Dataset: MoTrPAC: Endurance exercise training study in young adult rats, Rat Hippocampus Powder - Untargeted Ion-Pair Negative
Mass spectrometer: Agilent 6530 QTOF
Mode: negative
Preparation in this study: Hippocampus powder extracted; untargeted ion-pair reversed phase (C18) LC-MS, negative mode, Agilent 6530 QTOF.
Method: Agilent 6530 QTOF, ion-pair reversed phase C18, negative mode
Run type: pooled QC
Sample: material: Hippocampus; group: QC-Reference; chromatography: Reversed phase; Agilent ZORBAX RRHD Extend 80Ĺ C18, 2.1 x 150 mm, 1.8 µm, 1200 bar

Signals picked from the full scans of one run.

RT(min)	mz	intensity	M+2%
2.51	712.044	8.8e2	-
2.54	463.012	1.2e3	-
2.54	774.079	9.2e2	-
2.54	802.981	7.9e2	-
2.54	860.937	6.9e2	-
2.54	576.071	6.0e2	-
2.56	216.854	2.2e3	-
2.56	740.945	9.4e2	-
2.56	896.943	8.2e2	-
2.56	744.990	7.7e2	-
2.56	685.990	7.7e2	-
2.56	670.027	7.0e2	-
2.57	574.950	1.4e3	-
2.57	538.996	1.4e3	-
2.57	720.977	1.2e3	-
2.57	814.934	1.0e3	-
2.57	774.929	9.2e2	-
2.57	738.950	8.7e2	-
2.57	644.989	8.6e2	-
2.57	692.915	8.6e2	-
2.57	592.940	7.2e2	-
2.57	299.005	6.5e2	-
2.59	480.984	1.6e3	-
2.59	545.015	1.5e3	-
2.59	732.928	1.2e3	-
2.59	656.953	1.0e3	-
2.59	703.000	9.9e2	-
2.59	562.987	9.2e2	-
2.59	662.987	8.4e2	-
2.59	816.933	8.1e2	-
2.59	627.017	7.1e2	-
2.59	652.927	6.4e2	-
2.61	714.955	1.5e3	-
2.61	621.001	1.3e3	-
2.61	558.964	1.2e3	-
2.61	658.943	1.1e3	-
2.61	217.003	1.1e3	-
2.61	580.986	1.1e3	-
2.61	734.928	1.0e3	-
2.61	576.937	1.0e3	-
2.61	616.927	9.4e2	-
2.61	680.960	8.9e2	-
2.61	634.884	8.3e2	-
2.61	710.877	8.1e2	-
2.61	498.983	7.8e2	-
2.62	556.972	2.0e3	-
2.62	456.995	1.0e3	-
2.62	474.968	9.9e2	-
2.62	598.963	8.0e2	-
2.64	610.906	8.0e2	-
2.64	516.954	7.7e2	-
2.66	587.001	8.3e2	-
2.67	574.942	9.8e2	-
2.69	374.994	8.1e2	-
2.69	687.910	6.6e2	-
2.69	504.998	6.4e2	-
2.71	632.887	8.1e2	-
2.84	562.986	6.0e2	-
2.97	217.855	7.5e2	-
2.99	129.061	6.5e2	-
3.01	955.972	6.1e2	-
3.04	732.927	9.1e2	-
3.06	117.929	6.7e2	-
3.09	640.967	7.4e2	-
3.12	982.998	1.1e3	-
3.12	605.908	7.5e2	-
3.12	529.922	6.9e2	-
3.14	614.918	7.8e2	-
3.14	587.936	7.6e2	-
3.14	616.927	7.4e2	-
3.14	578.929	6.3e2	-
3.16	480.985	1.2e3	-
3.16	656.951	1.0e3	-
3.16	562.985	8.5e2	-
3.16	676.933	7.0e2	-
3.17	532.922	1.0e3	-
3.19	658.937	7.4e2	-
3.19	834.900	6.0e2	-
3.21	982.022	9.8e2	-
3.21	732.926	8.9e2	-
3.21	680.955	7.4e2	-
3.22	700.931	9.9e2	-
3.22	720.971	9.2e2	-
3.22	576.937	9.2e2	-
3.22	687.911	8.9e2	-
3.22	511.952	7.6e2	-
3.24	580.987	1.0e3	-
3.24	1155.975	6.4e2	-
3.24	647.889	5.8e2	-
3.26	592.938	8.3e2	-
3.26	613.916	6.6e2	-
3.26	531.917	6.2e2	-
3.27	714.957	7.8e2	-
3.27	816.926	7.1e2	-
3.27	966.001	6.5e2	-
3.27	600.959	6.4e2	-
3.29	217.003	1.6e3	-
3.29	574.948	9.5e2	-
3.29	620.994	9.0e2	-
3.29	558.962	9.0e2	-
3.29	650.923	6.3e2	-
3.29	858.914	6.2e2	-
3.29	814.933	6.1e2	-
3.31	610.908	8.3e2	-
3.31	482.980	6.5e2	-
3.31	722.954	6.2e2	-
3.31	607.906	6.2e2	-
3.32	638.971	1.3e3	-
3.32	534.912	9.2e2	-
3.32	498.983	9.2e2	-
3.32	554.868	6.9e2	-
3.32	621.001	6.1e2	-
3.36	576.941	1.2e3	-
3.36	516.955	1.0e3	-
3.36	505.003	9.1e2	-
3.36	692.914	7.5e2	-
3.36	749.860	6.5e2	-
3.36	612.920	6.5e2	-
3.37	774.920	7.3e2	-
3.37	716.939	6.6e2	-
3.37	714.888	6.6e2	-
3.39	1080.943	8.4e2	-
3.39	617.925	7.1e2	-
3.39	965.995	6.4e2	-
3.39	618.925	6.3e2	-
3.41	698.932	1.0e3	-
3.41	422.997	6.4e2	-
3.41	141.016	6.0e2	-
3.41	690.904	5.9e2	-
3.42	776.916	7.5e2	-
3.42	456.994	7.3e2	-
3.46	529.925	6.8e2	-
3.46	688.917	6.0e2	-
3.46	856.925	5.9e2	-
3.47	130.944	1.7e3	-
3.47	734.925	8.4e2	-
3.47	234.976	8.3e2	-
3.47	656.953	7.5e2	-
3.47	616.927	7.5e2	-
3.49	159.940	9.9e2	-
3.49	611.927	6.1e2	-
3.51	592.941	6.5e2	-
3.52	632.952	9.5e2	-
3.52	768.909	7.8e2	-
3.52	729.897	7.6e2	-
3.52	656.963	7.4e2	-
3.52	680.961	7.1e2	-
3.52	518.953	6.3e2	-
3.56	769.908	6.6e2	-
3.56	787.892	6.0e2	-
3.57	1039.930	7.3e2	-
3.57	576.937	7.1e2	-
3.57	720.973	6.7e2	-
3.57	736.924	6.1e2	-
3.59	443.036	9.3e2	-
3.59	662.987	7.1e2	-
3.59	134.895	6.4e2	-
3.61	535.155	1.3e3	-
3.61	267.073	1.0e3	-
3.61	955.970	7.3e2	-
3.62	436.109	1.0e3	-
3.64	99.926	1.4e3	-
3.64	982.019	1.1e3	-
3.66	907.028	9.0e2	-
3.66	913.043	7.9e2	-
3.66	1094.035	7.4e2	-
3.67	722.027	1.2e3	-
3.67	353.029	1.0e3	-
3.67	534.016	8.2e2	-
3.67	725.035	8.2e2	-
3.67	925.002	6.4e2	-
3.67	639.080	6.2e2	-
3.67	337.064	6.0e2	-
3.67	728.042	5.9e2	-
3.69	183.971	2.0e3	-
3.69	132.924	1.8e3	-
3.69	909.035	9.0e2	-
3.69	540.037	8.5e2	-
3.69	115.921	8.1e2	-
3.69	731.054	7.9e2	-
3.69	1114.011	7.8e2	-
3.69	500.080	7.2e2	-
3.69	891.066	7.1e2	-
3.69	741.003	6.8e2	-
3.69	1101.049	6.2e2	-
3.69	1104.053	6.1e2	-
3.69	1108.999	5.9e2	-
3.71	331.046	1.7e3	-
3.71	414.126	1.5e3	-
3.71	522.062	1.2e3	-
3.71	723.030	1.0e3	-
3.71	718.018	9.5e2	-
3.71	701.050	8.4e2	-
3.71	906.028	8.0e2	-
3.71	201.981	7.5e2	-
3.71	1116.009	7.1e2	79
3.71	931.016	6.9e2	-
3.71	371.000	6.3e2	-
3.71	1067.045	6.3e2	-
3.71	1134.988	6.2e2	-
